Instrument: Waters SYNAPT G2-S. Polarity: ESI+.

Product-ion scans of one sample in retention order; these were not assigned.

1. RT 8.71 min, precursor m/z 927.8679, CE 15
-----
722.802 0.37
811.290 0.87
824.168 1.00
833.965 0.64
846.288 0.36
850.940 0.34
860.558 0.40
863.651 0.35
876.799 0.42
883.649 0.38
885.972 0.36
895.058 0.34
903.722 0.44
916.726 0.55
921.600 0.88
924.293 0.39
924.624 0.46
925.442 0.39
-----

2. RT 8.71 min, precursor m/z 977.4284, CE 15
-----
249.241 0.48
797.586 0.45
815.288 0.95
823.540 0.46
828.917 0.52
848.429 0.45
858.430 0.45
887.007 0.43
890.499 0.69
897.485 0.46
909.390 0.54
928.823 0.44
934.892 1.00
956.920 0.60
964.215 0.52
965.989 0.66
968.703 0.50
975.863 0.69
-----

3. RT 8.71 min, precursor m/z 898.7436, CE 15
-----
120.081 0.69
136.075 0.70
788.420 0.67
813.293 0.47
831.166 0.44
837.200 0.93
839.600 1.00
840.622 0.51
849.076 0.48
852.970 0.59
857.719 0.42
860.031 0.44
873.921 0.89
879.612 0.49
879.843 0.43
880.487 0.57
892.525 0.82
893.913 0.43
-----

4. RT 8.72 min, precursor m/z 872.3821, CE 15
-----
79.007 0.71
105.011 0.53
140.086 0.56
257.030 1.00
755.379 0.86
766.581 0.64
791.577 0.55
804.308 0.49
804.345 0.73
808.653 0.64
810.714 0.64
827.772 0.74
838.836 0.81
839.046 0.74
849.914 0.52
860.713 0.54
865.328 0.53
868.866 0.65
-----

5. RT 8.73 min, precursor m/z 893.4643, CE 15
-----
86.954 0.73
120.081 0.51
129.102 0.96
132.974 0.57
822.192 0.59
824.991 0.49
846.590 0.53
846.951 0.64
851.117 0.57
868.952 1.00
870.079 0.52
874.299 0.85
874.936 0.98
886.656 0.63
888.488 0.57
889.336 0.48
890.256 0.61
890.582 0.46
-----

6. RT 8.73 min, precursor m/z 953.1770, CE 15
-----
129.102 0.47
743.467 0.37
758.861 0.48
824.989 0.38
827.903 0.37
850.118 1.00
855.705 0.52
879.580 0.42
881.113 0.44
901.388 0.52
904.850 0.50
941.452 0.59
941.636 0.42
942.350 0.49
945.866 0.44
949.167 0.92
950.137 0.46
950.198 0.69
-----

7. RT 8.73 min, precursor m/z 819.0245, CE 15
-----
70.065 0.68
120.079 0.52
129.102 0.90
337.177 0.51
638.491 0.68
696.189 0.52
713.197 0.94
724.625 0.81
741.531 0.63
767.920 1.00
794.099 0.62
798.301 0.46
800.239 0.72
803.976 0.76
807.618 0.59
810.276 1.00
810.573 0.54
811.356 0.45
-----

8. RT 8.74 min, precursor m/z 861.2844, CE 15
-----
86.097 0.57
110.071 0.34
120.080 0.43
129.101 0.43
670.707 0.37
748.023 0.35
759.207 0.49
784.712 0.39
787.398 0.39
803.762 0.36
811.668 0.66
815.783 0.46
824.274 0.41
826.142 0.42
836.195 0.34
850.746 1.00
851.671 0.43
853.086 0.38
-----

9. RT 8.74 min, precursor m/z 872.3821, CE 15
-----
120.081 0.44
686.653 1.00
771.499 0.84
780.717 0.65
785.420 0.62
803.379 0.86
812.925 0.46
815.274 0.49
837.489 0.47
842.303 0.73
842.915 0.47
843.845 0.73
849.649 0.43
853.022 0.60
864.073 0.43
869.818 0.88
870.660 0.76
872.382 0.52
-----

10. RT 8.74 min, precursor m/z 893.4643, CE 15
-----
84.081 0.57
86.097 0.91
120.080 0.55
129.102 1.00
742.585 0.55
759.463 0.56
789.045 0.65
812.010 0.77
829.810 0.53
837.834 0.66
873.719 0.70
874.188 0.51
875.717 0.59
882.036 0.58
882.442 0.55
887.152 0.49
888.557 0.75
891.545 0.76
-----

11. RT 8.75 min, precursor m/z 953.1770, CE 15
-----
129.103 0.61
703.483 0.72
736.185 0.83
770.392 0.63
834.014 0.55
851.172 0.60
896.147 0.65
905.774 1.00
922.959 1.00
925.662 0.57
940.896 0.50
941.823 0.63
946.551 0.96
948.672 0.70
949.903 0.83
950.298 0.54
951.429 0.58
951.642 0.85
-----

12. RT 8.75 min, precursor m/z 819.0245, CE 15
-----
120.081 0.51
129.102 0.56
204.046 0.60
205.918 0.54
401.335 0.77
705.766 0.52
706.911 0.56
714.232 1.00
717.827 0.53
735.366 0.54
737.582 0.56
743.496 0.64
748.792 0.84
756.839 0.60
770.203 0.62
772.944 0.53
798.025 0.58
809.116 0.62
-----

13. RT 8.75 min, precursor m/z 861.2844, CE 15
-----
70.066 0.56
84.081 0.56
86.096 0.60
120.081 0.56
710.905 0.47
736.044 0.54
804.596 0.70
804.785 0.56
810.671 1.00
815.201 0.60
815.425 0.53
818.361 0.52
830.645 0.94
842.363 0.56
844.071 0.75
853.895 0.45
856.050 0.49
858.774 0.51
-----

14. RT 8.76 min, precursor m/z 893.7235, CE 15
-----
50.035 0.52
140.063 0.59
791.543 0.54
795.909 0.88
810.285 0.60
823.129 0.63
834.176 0.53
837.951 0.75
842.293 0.54
842.826 0.62
844.489 0.84
862.964 0.55
870.050 0.80
870.445 1.00
873.435 0.63
873.784 0.54
889.814 0.53
891.506 0.71
-----

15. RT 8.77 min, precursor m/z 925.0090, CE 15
-----
698.965 0.46
713.770 0.39
743.098 0.42
780.818 0.44
794.756 0.66
846.375 0.46
855.166 0.58
862.277 0.43
866.126 0.40
869.187 0.37
872.508 1.00
878.008 0.38
879.063 0.39
881.474 0.43
882.214 0.46
907.702 0.48
908.387 0.38
913.974 0.53
-----

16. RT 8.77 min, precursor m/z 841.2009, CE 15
-----
84.081 0.47
86.096 0.56
120.080 0.58
129.101 1.00
700.370 0.39
750.414 0.64
761.626 0.40
762.580 0.40
765.816 0.58
772.176 0.66
786.677 0.56
791.777 0.53
795.268 0.39
811.649 0.42
823.429 0.52
830.892 0.60
831.588 0.53
833.865 0.45
-----

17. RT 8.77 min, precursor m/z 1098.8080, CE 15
-----
729.058 0.59
897.924 0.53
918.379 0.46
921.643 0.48
926.384 0.70
944.006 0.44
975.003 0.52
976.335 0.46
988.109 0.54
1031.003 0.48
1048.795 0.52
1049.354 0.95
1073.141 0.52
1092.840 0.47
1093.365 0.67
1093.631 1.00
1094.983 0.86
1095.801 0.70
-----

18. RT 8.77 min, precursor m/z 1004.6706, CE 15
-----
129.102 0.35
780.287 0.37
808.620 0.43
828.786 0.30
835.960 0.33
861.666 0.33
903.460 0.38
914.418 0.37
919.556 0.32
927.983 0.30
940.878 0.38
957.430 0.45
967.382 0.41
976.868 0.37
982.991 0.30
992.457 0.46
995.564 1.00
1004.679 0.40
-----

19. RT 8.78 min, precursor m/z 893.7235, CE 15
-----
86.096 0.58
120.080 0.52
129.102 0.71
136.076 0.50
709.298 0.48
720.066 0.62
739.866 1.00
781.133 0.54
810.698 0.74
823.202 0.83
835.517 0.49
840.225 0.47
849.317 0.48
849.457 0.55
870.742 0.44
879.364 0.45
890.432 0.69
892.183 0.47
-----

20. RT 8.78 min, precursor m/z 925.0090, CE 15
-----
697.261 0.49
740.076 0.42
763.338 0.69
781.131 0.70
799.984 0.41
823.375 0.44
824.105 0.59
831.604 0.75
842.099 0.44
851.866 1.00
868.873 0.42
874.896 0.51
890.747 0.56
895.175 0.73
906.592 0.48
918.785 0.78
919.208 0.46
922.744 0.46
-----

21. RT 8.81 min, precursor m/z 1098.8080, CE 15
-----
930.942 0.38
934.762 0.57
1003.948 0.54
1027.097 0.33
1028.198 0.42
1035.452 0.66
1035.823 0.38
1049.989 1.00
1060.333 0.53
1076.614 0.36
1082.816 0.31
1085.367 0.55
1087.439 0.68
1089.530 0.63
1090.792 0.32
1094.770 0.59
1095.386 0.39
1097.307 0.48
-----

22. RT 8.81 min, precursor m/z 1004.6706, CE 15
-----
751.503 0.53
782.387 0.64
809.445 0.68
810.707 0.49
828.108 0.60
874.753 0.99
894.889 0.71
911.194 0.67
956.414 0.49
979.356 0.57
981.046 0.51
988.513 0.73
993.150 0.74
994.654 0.50
998.813 0.50
1001.322 0.70
1002.588 1.00
1003.081 0.85
-----

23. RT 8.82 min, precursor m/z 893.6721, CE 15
-----
808.274 0.63
815.787 0.63
833.764 0.66
835.195 0.83
838.453 0.60
839.393 0.61
842.673 0.70
842.942 0.71
846.758 0.58
846.984 0.58
848.768 0.92
849.813 0.67
853.785 0.70
859.910 0.89
869.547 0.93
875.328 0.83
886.724 1.00
888.615 0.87
-----

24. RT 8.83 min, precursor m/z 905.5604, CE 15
-----
86.096 0.54
129.102 0.62
717.845 1.00
725.021 0.60
761.211 0.63
776.527 0.60
803.018 0.58
806.914 0.62
807.450 0.84
811.808 0.63
828.009 0.63
847.979 0.63
861.720 0.67
861.794 0.66
863.987 0.55
878.136 0.85
887.719 0.53
894.847 0.52
-----

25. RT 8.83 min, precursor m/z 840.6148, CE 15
-----
70.065 0.46
84.080 0.69
86.096 1.00
120.079 0.67
129.102 0.95
768.301 0.59
770.968 0.47
773.962 0.58
776.598 0.45
783.429 0.50
784.946 0.45
786.558 0.55
802.223 0.75
802.514 0.49
805.572 0.64
816.926 0.46
831.206 0.51
835.215 0.84
-----

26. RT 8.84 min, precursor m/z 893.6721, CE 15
-----
86.095 0.57
129.102 0.53
704.556 0.50
717.430 0.75
717.935 0.63
719.641 0.63
724.848 0.50
805.178 0.48
831.802 0.83
846.742 0.51
853.197 1.00
865.106 0.63
874.302 0.49
879.621 0.74
887.120 0.70
891.185 0.50
892.105 0.80
893.665 0.63
-----

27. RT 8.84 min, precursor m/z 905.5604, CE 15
-----
84.080 0.69
136.075 0.86
712.754 0.51
739.393 0.92
812.480 0.74
815.051 0.65
828.454 0.52
829.733 0.86
844.172 1.00
857.424 0.62
860.213 0.90
878.200 0.52
892.041 0.97
892.736 0.64
896.621 0.60
901.691 0.61
903.269 0.57
903.974 0.71
-----

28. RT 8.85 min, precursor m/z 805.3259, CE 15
-----
110.070 0.50
129.100 0.51
136.074 0.57
625.339 0.63
664.879 0.72
671.339 0.54
691.995 0.56
695.865 0.54
704.086 0.51
709.245 0.61
709.369 0.49
713.613 0.51
716.534 0.58
739.315 0.54
745.044 0.68
781.967 0.50
795.634 0.64
797.958 1.00
-----

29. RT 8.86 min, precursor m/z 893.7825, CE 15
-----
79.939 0.52
86.925 0.48
90.969 0.66
131.092 0.51
226.038 0.56
768.812 0.80
776.062 0.89
814.595 1.00
828.178 0.81
848.943 0.68
858.706 0.76
871.901 0.86
876.596 0.72
880.895 0.69
882.563 0.99
882.849 0.55
887.915 0.50
888.739 0.65
-----

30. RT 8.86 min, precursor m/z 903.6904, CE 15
-----
120.080 0.45
199.198 0.61
716.721 0.41
726.384 0.33
754.639 0.43
766.530 0.66
802.134 0.32
825.813 0.79
839.396 0.39
854.059 1.00
856.427 0.33
868.520 0.41
868.549 0.33
882.475 0.59
897.161 0.43
900.509 0.90
900.560 0.37
900.854 0.45
-----
